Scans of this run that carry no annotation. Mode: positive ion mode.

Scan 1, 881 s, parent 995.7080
244.1658:52
331.2260:53
352.7509:39
406.2483:34
647.5072:49
755.4833:38
831.6285:31
879.8127:53
887.6454:33
995.7061:999

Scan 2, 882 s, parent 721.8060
89.0650:25
173.1517:34
234.1490:24
360.2375:47
436.5156:35
506.2328:35
559.0032:26
638.9917:26
693.4813:24
721.8138:999

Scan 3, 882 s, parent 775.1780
99.0857:42
103.0430:32
319.1440:23
531.4825:46
562.3777:23
632.4498:40
710.5149:23
726.8222:33
752.4873:23
775.1880:999

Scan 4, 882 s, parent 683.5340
101.0688:588
340.0897:617
409.2576:794
430.0872:617
446.1140:617
547.3659:705
558.4610:999
637.6022:852
648.4998:676
670.6393:676

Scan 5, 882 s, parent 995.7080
117.0923:26
235.1579:21
407.7308:46
615.8758:21
689.7151:36
728.9290:35
846.9800:21
911.2188:24
951.5785:21
995.6958:999

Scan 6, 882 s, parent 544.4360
271.0651:659
316.8139:425
359.2167:446
378.1215:446
387.3077:914
499.4140:489
499.4385:404
504.2724:489
510.2193:999
518.8574:850

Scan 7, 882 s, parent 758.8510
355.0609:473
355.0788:545
445.1219:999
499.4133:358
545.3802:346
550.3749:985
551.3707:384
569.8878:410
632.4086:832
713.5205:346

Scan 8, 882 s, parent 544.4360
69.0761:763
274.1162:654
298.2885:599
394.3410:490
409.2576:418
450.0376:472
459.2286:999
462.9668:436
486.2613:636
535.3757:509

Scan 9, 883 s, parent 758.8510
186.1208:337
282.0562:999
355.0709:493
371.1041:662
401.8631:313
429.1035:650
447.2923:457
567.4689:614
598.9089:385
730.3401:313

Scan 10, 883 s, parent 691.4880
115.0864:531
147.1259:606
279.1204:478
463.3043:572
500.8865:563
504.3283:414
545.4518:829
661.0411:999
671.4306:521
678.3873:414

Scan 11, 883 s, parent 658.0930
182.8676:446
417.4845:464
490.1008:732
497.3386:678
517.3066:750
531.6201:892
588.3320:999
600.2006:482
629.0742:482
641.2792:607

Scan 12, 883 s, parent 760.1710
341.0222:62
355.0703:210
356.0730:55
371.0956:108
547.3430:94
560.5859:79
620.3112:55
675.5151:62
715.4438:62
760.1816:999

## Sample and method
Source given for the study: cover crops
Preparation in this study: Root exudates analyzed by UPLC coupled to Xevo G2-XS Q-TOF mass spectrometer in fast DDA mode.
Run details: material: root exudate
Project: CoverCrop RootExudates LCMS/MS DDA
Tags: cover crops
